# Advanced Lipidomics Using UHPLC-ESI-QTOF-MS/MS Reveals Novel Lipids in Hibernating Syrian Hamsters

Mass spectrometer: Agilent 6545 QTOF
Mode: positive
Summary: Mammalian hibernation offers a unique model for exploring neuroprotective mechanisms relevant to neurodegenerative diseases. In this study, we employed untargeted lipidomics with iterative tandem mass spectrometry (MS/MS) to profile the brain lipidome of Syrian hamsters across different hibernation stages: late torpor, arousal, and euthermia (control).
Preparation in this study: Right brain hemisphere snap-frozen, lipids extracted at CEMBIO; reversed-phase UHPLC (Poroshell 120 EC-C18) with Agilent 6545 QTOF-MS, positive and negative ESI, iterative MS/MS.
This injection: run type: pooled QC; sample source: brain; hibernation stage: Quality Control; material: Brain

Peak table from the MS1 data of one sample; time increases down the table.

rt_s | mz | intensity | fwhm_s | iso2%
886 | 934.892 | 1.1e3 | 10 | 40
887 | 284.331 | 4.0e3 | 388 | -
887 | 128.126 | 1.4e3 | 9 | -
887 | 1009.876 | 8.3e2 | 27 | -
888 | 505.386 | 4.1e3 | 368 | -
888 | 843.741 | 1.4e3 | 17 | -
888 | 110.084 | 9.8e2 | 71 | -
889 | 466.370 | 8.4e2 | 105 | -
890 | 354.996 | 8.5e2 | 220 | -
891 | 284.993 | 2.3e3 | 330 | -
891 | 905.828 | 2.2e3 | 19 | -
891 | 185.167 | 8.4e2 | 6 | -
892 | 838.784 | 3.5e3 | 17 | 18
892 | 859.715 | 1.4e3 | 18 | -
893 | 931.843 | 1.3e3 | 17 | 39
893 | 591.023 | 1.1e3 | 329 | -
894 | 844.744 | 8.3e2 | 17 | -
895 | 864.800 | 1.1e3 | 22 | -
895 | 101.060 | 7.9e2 | 13 | -
896 | 823.784 | 1.4e3 | 7 | -
896 | 516.420 | 8.2e2 | 253 | -
897 | 402.358 | 8.0e3 | 386 | -
898 | 339.001 | 1.5e3 | 318 | -
898 | 415.273 | 8.2e2 | 86 | -
899 | 370.387 | 8.0e2 | 313 | -
902 | 948.942 | 1.2e3 | 9 | -
904 | 185.014 | 2.5e3 | 335 | -
907 | 685.435 | 9.1e2 | 328 | -
908 | 110.084 | 8.9e2 | 12 | -
909 | 327.202 | 1.5e3 | 381 | -
909 | 1023.891 | 9.2e2 | 30 | 44
909 | 971.875 | 7.7e2 | 15 | -
910 | 131.162 | 1.4e3 | 50 | -
911 | 945.859 | 5.3e3 | 10 | 27
911 | 878.816 | 2.4e3 | 11 | -
911 | 360.362 | 1.9e3 | 416 | -
911 | 904.832 | 1.7e3 | 11 | -
911 | 899.746 | 1.1e3 | 9 | -
911 | 925.764 | 9.3e2 | 9 | -
912 | 919.843 | 6.4e3 | 9 | 27
912 | 226.991 | 1.2e3 | 15 | -
912 | 883.771 | 1.0e3 | 10 | -
912 | 909.788 | 1.0e3 | 11 | -
913 | 857.756 | 3.1e3 | 9 | 21
914 | 852.801 | 6.3e3 | 9 | 19
914 | 686.982 | 1.1e3 | 312 | -
915 | 388.254 | 3.3e3 | 395 | -
915 | 873.730 | 2.9e3 | 9 | 29
915 | 256.998 | 2.0e3 | 286 | -
916 | 896.837 | 8.3e2 | 8 | -
917 | 506.390 | 1.5e3 | 353 | -
919 | 169.134 | 1.1e3 | 94 | -
921 | 336.311 | 8.7e2 | 279 | -
921 | 534.996 | 7.8e2 | 294 | -
922 | 295.012 | 2.5e3 | 329 | -
922 | 327.382 | 1.1e3 | 344 | -
923 | 476.307 | 2.3e3 | 391 | -
924 | 143.125 | 1.1e3 | 186 | -
924 | 962.953 | 8.1e2 | 13 | -
925 | 355.368 | 8.9e2 | 330 | -
925 | 323.163 | 8.1e2 | 297 | -
926 | 578.987 | 1.3e3 | 309 | -
926 | 465.388 | 1.0e3 | 5 | -
926 | 210.196 | 9.2e2 | 330 | -
927 | 689.562 | 8.8e2 | 7 | -
927 | 133.086 | 8.4e2 | 168 | -
928 | 391.351 | 1.9e3 | 361 | -
928 | 325.228 | 9.5e2 | 229 | -
928 | 1037.907 | 8.1e2 | 32 | -
929 | 311.007 | 1.0e3 | 217 | -
929 | 239.022 | 9.9e2 | 195 | -
931 | 433.284 | 8.0e2 | 311 | -
932 | 272.259 | 8.9e2 | 329 | -
933 | 242.007 | 1.2e3 | 320 | -
933 | 116.107 | 8.3e2 | 131 | -
934 | 933.859 | 9.5e2 | 21 | -
935 | 907.844 | 2.8e3 | 20 | 30
936 | 124.112 | 5.0e3 | 368 | -
936 | 660.990 | 1.1e3 | 316 | -
938 | 464.994 | 1.9e3 | 325 | -
939 | 226.989 | 1.4e3 | 24 | -
942 | 128.126 | 1.3e3 | 8 | -
942 | 107.967 | 1.2e3 | 320 | -
942 | 110.084 | 9.0e2 | 17 | -
943 | 242.284 | 1.3e3 | 69 | -
944 | 227.001 | 9.0e2 | 7 | -
945 | 300.988 | 8.7e2 | 154 | -
945 | 976.973 | 8.6e2 | 9 | -
946 | 416.373 | 7.8e2 | 122 | -
947 | 405.368 | 1.2e3 | 343 | -
951 | 813.011 | 7.9e2 | 294 | -
952 | 421.362 | 1.2e3 | 350 | -
952 | 132.139 | 8.6e2 | 215 | -
954 | 338.255 | 9.8e2 | 202 | -
954 | 477.031 | 7.6e2 | 173 | -
955 | 227.214 | 7.9e2 | 17 | -
956 | 509.020 | 1.1e3 | 229 | -
957 | 947.874 | 3.5e3 | 11 | -
957 | 906.848 | 1.3e3 | 10 | -
958 | 172.115 | 1.4e3 | 214 | -
